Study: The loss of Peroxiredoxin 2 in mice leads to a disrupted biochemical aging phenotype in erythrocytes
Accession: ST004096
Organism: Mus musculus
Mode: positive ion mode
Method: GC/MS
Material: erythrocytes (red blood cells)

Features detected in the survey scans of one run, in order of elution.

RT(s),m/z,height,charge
580,209.3,9.1e4,-
581,72.6,1.5e5,-
582,146.5,1.5e5,-
583,227.1,1.7e5,1
583,268.8,7.6e4,-
583,70.3,7.3e4,-
583,128.2,2.1e5,-
583,270.3,2.0e5,-
583,144.2,1.9e5,-
583,61.0,1.8e5,-
583,115.9,1.8e5,-
583,83.1,1.8e5,-
583,97.2,1.3e5,-
583,98.1,1.3e5,-
583,115.2,1.3e5,-
583,251.2,1.0e5,-
583,68.3,9.8e4,-
583,286.2,8.3e4,-
583,257.3,8.3e4,1
583,268.0,8.0e4,-
583,158.6,7.3e4,-
583,134.0,7.1e4,-
584,57.2,2.7e5,-
584,201.2,2.5e5,-
584,133.1,2.4e5,-
584,143.1,2.3e5,-
584,56.1,2.0e5,-
584,269.6,2.0e5,-
584,67.1,1.8e5,-
584,187.2,1.7e5,1
584,59.1,1.6e5,-
584,185.1,1.5e5,-
584,95.1,1.3e5,-
584,81.2,1.3e5,-
584,243.3,1.3e5,-
584,70.0,1.2e5,-
584,96.9,1.1e5,-
584,58.1,1.0e5,-
584,221.1,9.8e4,-
584,193.1,9.6e4,-
584,105.0,9.4e4,-
584,84.1,8.7e4,-
584,171.0,8.6e4,-
584,85.2,7.8e4,-
584,86.2,7.1e4,-
584,60.0,6.9e4,-
584,71.3,8.3e4,-
584,96.3,8.5e4,-
585,206.3,1.1e5,-
585,443.2,8.0e4,-
585,387.4,7.5e4,-
585,191.1,9.6e4,-
585,357.1,2.1e5,1
585,211.1,1.0e5,1
589,283.1,8.0e4,-
589,221.2,1.1e5,-
589,341.1,1.1e5,-
590,252.4,1.7e5,-
590,191.2,1.1e5,-
590,69.0,7.0e4,-
590,119.1,9.7e4,-
590,355.1,8.8e4,-
590,331.1,2.7e5,-
590,314.1,1.4e5,-
590,269.0,1.4e5,-
590,332.2,1.2e5,-
590,77.1,1.1e5,-
590,251.5,8.3e4,-
590,91.1,7.8e4,-
591,215.2,1.2e5,-
591,346.3,1.1e5,-
591,217.3,8.1e4,-
591,153.4,8.1e4,-
591,245.4,3.4e5,-
591,128.2,3.1e5,-
591,72.1,2.8e5,-
591,149.1,2.4e5,-
591,59.1,1.9e5,-
591,203.2,1.7e5,-
591,127.2,1.6e5,-
591,347.3,1.4e5,1
591,301.2,1.4e5,-
591,139.1,1.4e5,-
591,246.1,1.3e5,-
591,195.2,1.2e5,-
591,229.2,1.1e5,-
591,132.2,1.1e5,-
591,273.2,9.0e4,-
591,71.1,9.0e4,-
591,116.0,9.0e4,-
591,188.2,8.8e4,-
591,226.3,6.8e4,-
591,131.1,3.4e5,-
591,126.1,2.4e5,-
591,133.1,2.4e5,-
591,146.3,2.1e5,-
591,100.0,2.0e5,-
591,148.1,1.9e5,-
591,114.1,1.5e5,-
591,227.2,1.4e5,-
591,145.2,1.4e5,-
591,115.1,1.3e5,-
591,142.1,1.3e5,-
591,228.2,1.2e5,-
591,218.3,1.1e5,-
591,56.1,9.4e4,-
591,206.5,9.4e4,-
591,130.1,9.4e4,-
591,230.1,7.9e4,-
591,268.2,6.9e4,-
591,55.1,6.8e4,-
591,174.0,6.8e4,-
591,71.4,1.1e5,-
591,445.3,1.0e5,-
591,193.2,9.1e4,-
591,216.2,7.8e4,-
591,96.1,6.9e4,-
592,442.6,1.0e5,-
592,206.0,1.1e5,-
592,201.2,8.6e4,-
592,298.1,1.4e5,-
592,209.0,1.2e5,-
592,313.3,8.1e4,-
592,225.1,1.9e5,-
593,443.2,3.2e5,1
593,387.2,1.7e5,-
593,388.3,1.1e5,1
593,211.1,2.1e5,1
593,135.1,1.1e5,-
593,217.1,8.5e4,-
593,129.1,3.1e5,-
593,298.5,1.8e5,-
593,282.3,6.9e4,-
594,172.2,1.5e5,-
594,72.4,1.4e5,-
594,174.2,1.9e5,1
594,188.3,1.5e5,-
595,281.1,1.0e5,-
595,221.2,7.1e4,-
597,206.5,1.4e5,-
599,146.7,1.3e5,-
599,237.2,9.2e4,1
599,312.2,1.8e5,-
599,209.1,9.2e4,-
599,194.1,6.8e4,-
600,128.9,8.4e4,-
600,117.2,7.8e4,-
601,281.1,1.3e5,-
602,116.5,8.1e4,-
602,70.0,1.7e5,-
602,214.8,1.7e5,-
602,224.1,1.6e5,-
602,299.2,1.5e5,-
602,303.3,1.1e5,-
602,176.2,1.1e5,-
602,223.3,1.0e5,-
602,298.7,1.0e5,-
602,175.1,9.5e4,-
602,330.2,8.7e4,-
602,195.1,8.1e4,-
602,116.0,8.0e4,-
602,129.2,7.3e4,-
602,69.0,6.9e4,-
602,132.1,3.5e5,-
602,131.1,3.2e5,-
602,224.6,2.9e5,-
602,130.0,2.9e5,-
602,215.6,2.8e5,-
602,204.1,2.7e5,-
602,211.1,2.7e5,-
602,127.0,2.6e5,-
602,191.2,2.4e5,-
602,89.1,2.3e5,-
602,203.1,2.1e5,-
602,328.2,2.0e5,1
602,117.1,2.0e5,-
602,102.2,2.0e5,-
602,160.1,2.0e5,-
602,58.0,1.7e5,-
602,99.0,1.7e5,-
602,86.1,1.7e5,-
602,124.3,1.7e5,-
602,213.1,1.7e5,-
602,163.3,1.6e5,-
602,210.2,1.4e5,-
602,91.2,1.4e5,-
602,238.1,1.3e5,-
602,174.2,1.3e5,-
602,128.1,1.2e5,-
602,196.2,1.1e5,-
602,214.1,1.1e5,-
602,302.6,1.0e5,-
602,57.2,1.0e5,-
602,128.9,9.9e4,-
602,205.2,9.8e4,-
602,55.1,9.1e4,-
602,56.1,8.9e4,-
602,115.0,8.9e4,-
602,65.1,8.6e4,-
602,93.1,8.3e4,-
602,134.0,8.2e4,-
602,193.2,8.2e4,-
602,164.3,8.1e4,-
602,158.0,8.0e4,-
602,60.1,7.8e4,-
602,130.3,2.5e5,-
602,145.3,1.8e5,-
602,77.1,1.4e5,-
602,222.9,1.2e5,-
602,159.3,1.1e5,-
602,212.2,1.1e5,-
602,222.2,1.1e5,-
602,163.0,1.1e5,-
602,144.3,1.1e5,-
602,99.2,1.0e5,-
602,89.9,8.1e4,-
602,161.0,7.7e4,-
604,208.7,1.1e5,-
604,96.0,8.8e4,-
604,66.0,6.9e4,-
604,125.5,8.8e4,-
604,131.1,8.2e4,-
604,266.8,7.8e4,-
604,166.2,6.8e4,-
604,206.2,2.8e5,-
604,72.3,2.4e5,-
604,279.2,2.3e5,-
604,84.0,2.1e5,-
604,208.1,1.5e5,-
604,205.6,1.3e5,-
604,192.2,9.5e4,-
604,111.1,8.9e4,-
604,172.1,7.6e4,-
604,239.1,7.2e4,-
605,125.0,2.0e5,-
605,263.3,1.9e5,-
605,193.1,1.6e5,1
605,238.2,1.0e5,-
605,249.1,8.0e4,-
605,85.1,7.6e4,-
605,146.2,7.5e4,-
605,71.6,8.3e4,-
606,77.0,1.0e5,-
607,361.2,7.0e4,1
607,257.2,2.4e5,-
607,204.2,2.4e5,-
607,189.2,8.8e4,-
607,229.3,7.8e4,-
607,347.1,7.0e4,-
607,273.2,3.3e5,-
607,217.2,1.5e5,-
607,274.2,1.3e5,-
607,258.2,1.0e5,-
607,241.1,1.0e5,-
607,209.1,9.7e4,-
607,133.3,8.8e4,-
607,205.1,8.7e4,-
607,78.1,7.8e4,-
607,375.2,7.8e4,-
607,72.1,2.1e5,-
607,216.1,1.0e5,-
607,175.2,8.7e4,-
607,141.2,7.3e4,-
607,129.1,6.9e4,-
608,174.2,3.4e5,-
608,143.2,1.7e5,-
608,200.2,1.1e5,-
608,69.0,1.1e5,-
608,128.2,8.7e4,-
608,144.2,8.4e4,-
608,145.9,7.6e4,-
608,218.2,7.3e4,-
608,214.3,1.2e5,-
610,256.3,8.0e4,-
610,157.2,2.4e5,-
610,142.2,1.2e5,-
610,73.9,9.0e4,-
610,141.3,6.9e4,-
611,77.2,9.3e4,-
613,192.9,6.8e4,1
615,319.2,1.1e5,-
615,191.2,2.7e5,1
615,218.2,2.6e5,-
615,189.2,9.5e4,-
615,148.2,8.6e4,-
615,219.2,8.4e4,-
615,72.2,1.8e5,-
615,190.2,1.0e5,-
615,215.4,7.3e4,-
616,205.3,9.5e4,-
617,204.1,2.5e5,1
617,129.2,1.1e5,-
617,117.0,8.3e4,1
617,133.1,9.8e4,-
618,265.2,1.0e5,-
618,86.1,7.5e4,-
618,221.2,7.0e4,-
619,93.0,7.0e4,-
620,217.2,9.7e4,-
620,148.0,7.9e4,-
620,116.2,7.0e4,-
620,117.1,1.5e5,-
620,133.1,1.3e5,-
620,129.1,8.9e4,1
620,131.1,8.8e4,-
620,132.3,7.4e4,-
620,206.3,7.1e4,-
620,75.0,2.4e5,-
620,285.3,1.3e5,1
622,149.2,6.9e4,-
623,72.7,1.5e5,-
623,280.4,7.7e4,-
625,327.1,1.7e5,1
625,406.3,8.8e4,1
625,405.1,1.1e5,-
625,156.0,1.1e5,-
625,77.1,7.0e4,-
627,149.2,9.1e4,-
627,133.1,7.6e4,-
627,264.2,1.4e5,-
628,206.6,1.9e5,-
628,72.1,6.9e4,-
628,96.2,8.3e4,-
630,96.4,6.8e4,-
631,72.5,3.1e5,-
631,518.2,1.4e5,1
631,188.2,2.2e5,-
631,71.8,1.2e5,-
631,174.3,1.1e5,-
631,428.3,1.0e5,-
631,133.1,8.1e4,-
631,218.2,7.0e4,-
631,189.2,9.9e4,-
631,117.0,7.6e4,-
632,103.2,7.3e4,-
634,116.1,2.6e5,-
634,200.0,2.2e5,-
634,157.1,2.0e5,-
634,134.1,2.0e5,-
634,187.1,2.0e5,-
634,230.1,1.6e5,-
634,271.2,1.4e5,1
634,435.1,1.2e5,-
634,361.2,1.1e5,1
634,303.1,9.8e4,-
634,332.4,9.3e4,-
634,135.0,7.4e4,-
634,188.1,3.5e5,-
634,215.4,3.4e5,-
634,243.2,3.3e5,-
634,317.1,3.1e5,-
634,59.1,3.0e5,-
634,89.1,3.0e5,-
634,143.1,2.6e5,-
634,345.2,2.6e5,1
634,101.1,2.2e5,-
634,71.0,2.1e5,-
634,220.2,2.1e5,-
634,142.2,1.8e5,-
634,175.1,1.7e5,-
634,199.4,1.7e5,-
634,131.8,1.7e5,-
634,156.7,1.7e5,-
634,232.2,1.7e5,-
634,55.2,1.7e5,-
634,265.2,1.6e5,1
634,393.3,1.5e5,-
634,229.1,1.5e5,-
634,104.0,1.5e5,-
634,102.1,1.4e5,-
634,144.4,1.4e5,-
634,168.9,1.3e5,-
634,115.2,1.3e5,-
634,233.3,1.3e5,-
634,70.2,1.3e5,-
634,318.2,1.2e5,-
634,331.3,1.1e5,-
634,245.3,1.0e5,-
634,304.4,1.0e5,-
634,244.2,1.0e5,-
634,320.3,1.0e5,-
634,69.1,9.7e4,-
634,135.1,9.4e4,-
634,177.2,9.0e4,-
634,68.3,8.2e4,-
634,155.1,8.2e4,-
634,303.5,7.9e4,-
634,86.9,7.5e4,-
634,214.1,7.3e4,-
634,185.4,7.2e4,-
634,200.5,1.7e5,-
634,169.3,1.2e5,-
634,155.9,1.1e5,-
634,53.2,7.8e4,-
634,161.1,7.3e4,-
634,57.9,6.9e4,-
635,96.1,7.3e4,-
636,129.0,1.0e5,-
636,117.2,9.3e4,-
636,77.4,8.3e4,-
